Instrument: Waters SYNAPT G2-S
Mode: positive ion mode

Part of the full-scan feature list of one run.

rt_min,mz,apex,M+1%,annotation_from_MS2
1.20,721.5048,3.7e5,46,
1.20,663.4517,2.7e5,42,Tris(2;4-di-tert-butylphenyl)phosphate; C42H63O4P [M+H]+
1.20,701.4076,9.9e4,40,
1.20,607.3896,3.0e4,-,
1.27,430.2426,1.1e5,-,
1.27,457.2748,1.5e4,-,
1.35,434.3116,6.8e4,38,
1.35,398.2402,5.5e4,25,
1.35,414.9642,2.5e4,-,
1.35,239.1487,2.3e4,-,
1.35,133.0859,1.9e4,-,
1.35,567.3277,1.7e4,-,
1.35,301.2163,1.5e4,-,
1.41,461.2863,1.1e5,-,
1.41,385.2730,9.5e4,-,
1.41,635.4119,1.7e4,-,
1.50,725.4420,1.2e5,-,
1.50,704.5119,7.8e4,-,
1.50,681.4163,6.9e4,33,
1.50,387.2884,6.4e4,-,
1.50,367.2988,3.6e4,-,
1.50,309.2209,2.6e4,-,
1.50,337.2521,2.3e4,-,
1.50,445.2915,1.8e4,-,
1.56,282.2788,6.9e4,-,
1.56,271.0598,3.4e4,-,
1.62,332.3307,2.8e5,21,
1.62,255.0650,7.6e4,-,
1.62,304.2990,6.4e4,-,
1.62,343.1930,2.3e4,-,
1.62,360.3619,2.0e4,-,
1.62,472.3407,1.9e4,-,
1.62,441.3316,1.4e4,-,
1.70,833.5862,4.1e5,-,
1.70,393.3143,1.9e4,-,
1.70,383.3294,1.6e4,-,
1.70,397.3092,1.4e4,-,
1.70,415.3194,1.3e4,-,
1.77,806.5683,8.3e6,-,C46H80NO8P [M+H]+
1.77,784.5782,6.6e5,-,
1.77,792.5541,4.9e4,47,
1.77,794.5672,4.6e4,-,
1.77,778.5358,4.3e4,-,
1.85,496.3388,6.2e6,-,LPC 16:0; C24H50NO7P [M+H]+
1.85,758.5675,2.8e6,43,C42H81NO8P+
1.85,184.0736,6.1e5,5,C5H15NO4P+
1.85,756.5514,5.2e5,43,
1.85,502.3279,1.4e5,-,
1.85,479.3310,1.2e5,-,
1.85,623.5014,6.5e4,-,
1.85,526.3275,5.6e4,-,
1.85,550.3271,5.6e4,30,
1.85,828.5151,3.8e4,-,
1.85,399.3247,3.6e4,-,
1.85,395.3297,3.1e4,-,
1.85,754.5353,3.0e4,47,
1.85,766.5330,2.9e4,-,
1.85,381.3141,2.7e4,-,
1.85,124.9999,2.6e4,-,
1.85,385.2731,2.3e4,-,
1.85,478.2945,2.3e4,-,
1.85,768.5504,1.6e4,-,
1.85,770.5644,1.4e4,-,
1.85,464.3148,1.4e4,-,
1.92,464.2814,1.9e6,-,
1.92,513.2977,1.5e5,-,C26H45N2O6S+
1.92,518.3215,4.5e4,-,
1.92,482.3226,3.5e4,-,
1.92,480.3092,2.6e4,-,
1.92,371.2574,2.6e4,-,
1.92,409.3088,2.1e4,-,
1.92,518.2535,2.1e4,-,
1.92,411.3243,1.9e4,-,
1.92,522.2844,1.8e4,-,
2.06,497.3036,1.1e5,-,
2.06,515.3121,6.3e4,31,
2.06,325.2523,1.9e4,22,
2.06,476.2816,1.7e4,-,
2.13,480.2769,5.8e6,31,
2.13,463.2695,1.2e6,-,
2.13,498.2862,9.4e5,25,
2.13,337.2524,5.9e5,22,C24H33O+
2.13,355.2626,2.7e5,23,
2.13,319.2417,1.8e5,-,
2.13,450.2662,1.7e5,25,
2.13,126.0221,1.3e5,-,
2.13,462.3562,1.0e5,6,
2.13,165.0700,4.4e4,-,
2.13,223.1482,4.2e4,17,
2.13,128.0622,4.2e4,-,
2.13,141.0701,3.5e4,-,
2.13,309.2572,3.4e4,25,
2.13,452.2789,3.1e4,19,
2.13,179.0853,2.8e4,-,
2.13,152.0621,2.6e4,-,
2.13,153.0687,2.5e4,-,
2.13,155.0856,2.4e4,-,
2.13,241.1588,2.3e4,-,
2.13,314.1418,2.3e4,20,
2.13,161.1326,2.2e4,13,
2.13,178.0776,2.1e4,-,
2.13,169.1013,2.1e4,-,
2.13,168.0811,2.0e4,-,
2.13,300.1261,2.0e4,16,
2.13,181.1014,1.8e4,-,
2.13,263.1792,1.8e4,-,
2.13,195.1167,1.7e4,-,
2.13,142.0771,1.7e4,-,
2.13,237.1636,1.7e4,-,
2.13,167.0854,1.6e4,-,
2.13,249.1635,1.5e4,29,
2.13,115.0543,1.3e4,-,
2.21,496.2714,2.1e6,27,C26H42NO6S+
2.21,478.2610,9.2e5,26,
2.21,460.2506,5.2e5,26,
2.21,335.2365,2.2e5,23,
2.21,353.2470,8.9e4,25,
2.21,317.2260,7.4e4,27,
2.21,235.1481,3.0e4,-,
2.21,193.1011,1.9e4,-,
2.21,307.2417,1.8e4,-,
2.21,378.1727,1.5e4,-,
2.21,253.1586,1.5e4,-,
2.21,291.2102,1.3e4,-,
2.27,552.2375,6.1e5,26,
2.27,536.2623,1.2e5,26,
2.27,514.2821,9.5e4,25,
2.27,572.3345,5.9e4,33,
2.27,590.1930,5.5e4,29,
2.27,574.2185,4.1e4,28,
2.27,411.2496,1.6e4,-,
2.27,427.2235,1.3e4,-,
2.36,123.0554,1.1e5,-,
2.36,136.0619,5.5e4,7,
2.36,476.2450,3.8e4,30,
2.36,267.1448,1.9e4,-,
2.42,513.2974,1.4e5,-,
2.42,394.1485,9.2e4,-,
2.42,410.1802,2.8e4,21,
2.42,332.3305,2.6e4,25,
2.42,218.1173,1.7e4,-,
2.42,550.2215,1.6e4,-,
2.42,784.4874,1.5e4,-,
2.42,304.2994,1.4e4,23,
2.50,285.0978,2.6e4,20,
2.56,480.3678,6.9e4,-,
2.56,502.2579,1.7e4,29,
2.63,167.0922,2.5e4,-,
2.71,466.2821,3.8e4,13,
2.71,494.2553,3.6e4,29,
2.71,534.2271,2.4e4,30,
2.77,538.2438,1.6e4,-,
3.00,157.1012,2.8e4,14,
3.00,463.3042,2.7e4,-,
3.00,253.1949,1.4e4,-,
3.00,463.1348,1.4e4,18,
3.07,462.2667,8.3e6,47,
3.07,337.2525,1.6e6,23,
3.07,319.2418,5.3e5,23,
3.07,209.1325,2.9e5,16,
3.07,574.3501,2.1e5,29,
3.07,227.1431,1.1e5,16,
3.07,179.0853,7.7e4,21,
3.07,165.0700,7.2e4,-,
3.07,141.0701,6.0e4,-,
3.07,462.5666,5.8e4,10,
3.07,183.1168,5.3e4,19,
3.07,128.0622,5.3e4,-,
3.07,152.0621,4.7e4,-,
3.07,178.0777,4.4e4,-,
3.07,199.1481,4.2e4,-,
3.07,211.1479,4.2e4,17,
3.07,155.0855,4.0e4,-,
3.07,153.0694,4.0e4,-,
3.07,293.2261,3.7e4,23,
3.07,420.2191,3.5e4,26,
3.07,295.2052,3.5e4,21,
3.07,169.1012,3.5e4,-,
3.07,223.1481,3.4e4,20,
3.07,225.1638,3.4e4,18,
3.07,352.1571,3.3e4,20,
3.07,354.1727,3.2e4,21,
3.07,463.1262,2.9e4,-,
3.07,142.0771,2.8e4,-,
3.07,194.1084,2.8e4,-,
3.07,167.0856,2.6e4,-,
3.07,181.1012,2.5e4,-,
3.07,227.1794,2.5e4,17,
3.07,185.1325,2.5e4,-,
3.07,463.2141,2.5e4,-,
3.07,193.1012,2.5e4,-,
3.07,197.1324,2.4e4,21,
3.07,237.1636,2.4e4,20,
3.07,368.1879,2.4e4,21,
3.07,168.0813,2.4e4,12,
3.07,229.1584,2.3e4,18,
3.07,171.1168,2.2e4,16,
3.07,195.1162,2.1e4,-,
3.07,277.1948,2.0e4,26,
3.07,115.0543,1.8e4,-,
3.07,143.0853,1.8e4,-,
3.07,295.2414,1.7e4,24,
3.07,263.1792,1.6e4,-,
3.07,156.0921,1.6e4,-,
3.07,444.2556,1.6e4,31,
3.07,462.7696,1.5e4,56,
3.07,129.0688,1.5e4,-,
3.07,243.1741,1.4e4,19,
3.07,154.0765,1.3e4,-,
3.21,411.2883,1.4e4,37,
3.28,544.3381,3.3e5,27,LPC 20:4; C28H50NO7P [M+H]+
3.28,568.3381,3.3e5,29,LPC 22:6; C30H50NO7P [M+H]+
3.28,184.0734,8.5e4,6,
3.28,550.3272,1.3e4,-,
3.36,524.3692,5.8e5,25,LPC 18:0; C26H54NO7P [M+H]+
3.36,522.3533,4.2e5,24,
3.36,366.1726,3.3e4,21,
3.36,542.3223,2.9e4,28,
3.36,506.3586,2.1e4,28,
3.36,504.3422,1.5e4,-,
3.42,241.1586,3.0e4,18,
3.42,502.3277,2.5e4,26,
3.42,510.3536,1.9e4,28,
3.51,520.3382,6.6e5,26,LPC 18:2; C26H50NO7P [M+H]+
3.51,498.2866,5.9e5,26,
3.51,355.2626,1.6e5,-,
3.51,480.3682,1.0e5,7,
3.51,450.2663,8.6e4,29,
3.51,497.3034,3.8e4,-,
3.51,104.1072,3.0e4,-,
3.51,515.3119,2.6e4,35,
3.51,452.2792,2.0e4,25,
3.57,496.3387,2.3e6,24,LPC 16:0; C24H50NO7P [M+H]+
3.57,496.2714,6.9e5,26,
3.57,478.2609,3.4e5,26,
3.57,460.2505,2.0e5,27,
3.57,478.3275,9.4e4,25,
3.57,335.2364,7.8e4,24,
3.57,514.2830,3.2e4,24,
3.57,317.2261,2.5e4,25,
3.57,518.3217,1.6e4,35,
3.63,552.2375,1.9e5,26,
3.63,494.3225,5.9e4,26,
3.63,536.2643,3.6e4,17,
3.63,572.3351,1.7e4,-,
3.63,590.1931,1.5e4,27,
3.71,482.3591,1.4e4,23,
3.78,513.2975,6.0e4,29,
3.78,502.2914,2.9e4,27,
3.78,526.2909,2.2e4,33,
3.78,482.3224,1.7e4,27,
3.86,494.2555,1.7e4,-,
3.86,480.3114,1.4e4,46,
3.86,484.2791,1.4e4,27,
3.92,410.1803,1.3e4,27,
4.00,136.0619,1.8e4,-,
4.00,666.3826,1.4e4,32,
4.00,268.1039,1.4e4,-,
4.07,629.3557,5.2e4,36,
4.07,454.2913,1.3e4,23,
4.13,592.2089,8.8e4,27,
4.13,576.2348,6.0e4,28,
4.21,554.2530,1.3e6,26,
4.21,538.2787,2.0e5,26,
4.21,536.2432,8.1e4,28,
4.21,520.2683,4.2e4,30,
4.21,429.2390,3.3e4,25,
4.21,518.2321,2.0e4,31,
4.28,574.3502,2.1e5,30,
4.36,413.2651,2.2e4,26,
4.36,463.1838,1.4e4,-,
4.42,462.4130,9.5e4,12,
4.42,463.3593,6.1e4,-,
4.42,462.5659,4.6e4,-,
4.42,208.0637,3.0e4,11,
4.42,463.2218,3.0e4,-,
4.42,463.1266,2.4e4,10,
4.42,462.3200,2.0e4,-,
4.42,462.7702,1.4e4,-,
4.42,337.3286,1.3e4,-,
4.51,516.2976,2.6e4,26,
4.57,652.3350,1.4e5,35,
4.57,110.0349,1.8e4,-,
4.63,137.0459,7.3e5,5,
4.63,119.0352,2.2e4,-,
5.00,240.1018,1.0e5,16,
5.00,692.3911,1.8e4,-,
5.00,160.0759,1.6e4,-,
5.13,166.0731,3.3e4,-,
5.13,391.2831,1.7e4,27,
5.13,429.2983,1.5e4,-,
5.21,353.2470,5.2e5,23,
5.21,377.1448,3.5e5,18,C17H21N4O6+
5.21,371.2573,1.8e5,23,C24H35O3+
5.21,335.2365,1.7e5,25,
5.21,389.2675,6.3e4,24,
5.21,317.2254,5.3e4,25,
5.21,271.1689,4.6e4,-,
5.21,235.1480,3.3e4,20,
5.21,253.1586,2.6e4,-,
5.21,411.2879,1.5e4,-,
5.27,631.3452,4.6e4,39,
5.27,413.3034,2.5e4,-,
5.27,414.3016,2.4e4,-,
5.27,613.3344,1.7e4,38,
5.27,444.3103,1.5e4,-,
5.36,570.2807,7.4e4,29,
5.36,666.3825,5.7e4,38,
5.36,632.4029,4.8e4,34,
5.36,552.2697,1.7e4,-,
5.36,405.2630,1.3e4,-,
5.42,687.3135,2.3e4,37,
5.42,313.0703,1.4e4,-,
5.42,612.3063,1.4e4,24,
5.50,546.2806,2.4e4,-,
5.50,316.2116,1.9e4,-,
5.56,387.2522,5.1e4,23,C24H35O4+
5.56,369.2415,2.0e4,24,
5.56,492.2764,1.7e4,35,
5.71,603.2911,1.9e5,29,
5.71,341.3046,1.1e5,21,
5.71,583.3223,8.1e4,-,
5.71,565.3118,7.4e4,28,
5.71,659.2566,5.8e4,-,
5.71,361.2732,4.3e4,24,
5.71,639.2884,3.5e4,-,
5.71,621.3015,3.2e4,-,
5.71,643.2834,2.7e4,-,
5.71,585.2794,2.2e4,-,
5.71,623.3138,2.1e4,-,
5.71,269.2261,1.6e4,-,
5.71,457.0880,1.3e4,-,
5.77,339.2885,2.5e4,-,
5.77,581.3067,1.7e4,-,
5.86,207.1129,2.9e4,14,
5.86,633.3542,2.7e4,36,
5.92,355.2630,5.3e6,28,
5.92,373.2731,8.7e5,22,C24H37O3+
5.92,447.2495,6.9e5,23,
5.92,431.2759,2.0e5,23,
5.92,839.5613,7.2e4,52,C48H80NaO10+
5.92,246.1704,6.4e4,-,
5.92,213.1637,5.7e4,17,
5.92,245.1535,4.2e4,-,
5.92,159.1168,4.0e4,15,
5.92,247.1706,3.7e4,16,
5.92,241.1949,3.0e4,19,
5.92,145.1013,3.0e4,11,
5.92,239.1794,2.8e4,21,
5.92,426.3194,2.6e4,32,
5.92,261.1848,2.5e4,18,
5.92,259.1691,2.4e4,21,
5.92,273.1845,2.4e4,21,
5.92,255.2102,2.3e4,20,
5.92,505.2074,2.1e4,27,
5.92,313.2157,2.0e4,25,
5.92,817.5804,2.0e4,51,
5.92,215.1793,1.3e4,-,
5.92,254.2019,1.3e4,-,
5.92,131.0856,1.3e4,-,
6.00,313.2732,3.5e4,-,
6.00,271.0598,2.6e4,16,
6.00,555.2891,2.5e4,-,
6.00,537.2799,2.4e4,-,
6.00,447.0908,2.3e4,24,
6.00,446.2889,1.5e4,-,
6.00,796.5225,1.5e4,45,
6.06,682.3770,1.6e4,46,
6.12,460.2501,1.1e5,26,
6.12,371.2573,3.9e4,26,
6.12,332.3307,3.9e4,25,
6.12,570.2471,3.1e4,30,
6.12,445.2336,2.6e4,25,
6.12,304.2994,2.2e4,25,
6.12,608.2038,1.9e4,28,
6.21,412.2838,1.7e5,28,
6.21,570.2803,6.0e4,30,
6.21,173.1295,3.3e4,12,
6.21,524.3675,2.7e4,33,
6.21,290.1593,2.3e4,16,
6.21,341.2467,2.3e4,24,
6.21,664.2677,1.8e4,36,
6.21,689.3262,1.6e4,43,
6.21,476.2451,1.6e4,28,
6.21,439.3192,1.4e4,32,
6.27,246.1807,4.7e4,14,
6.27,546.2809,3.3e4,-,
6.35,603.2907,1.1e5,31,
6.35,341.3043,8.3e4,21,
6.35,583.3218,6.1e4,28,
6.35,565.3116,5.5e4,27,
6.35,361.2731,2.8e4,25,
6.35,659.2570,2.5e4,-,
6.35,643.2825,2.0e4,-,
6.35,621.3002,2.0e4,34,
6.35,639.2884,2.0e4,-,
6.35,623.3139,1.7e4,-,
6.35,585.2798,1.3e4,-,
6.41,137.0461,2.4e6,5,
6.41,307.0437,1.4e6,10,
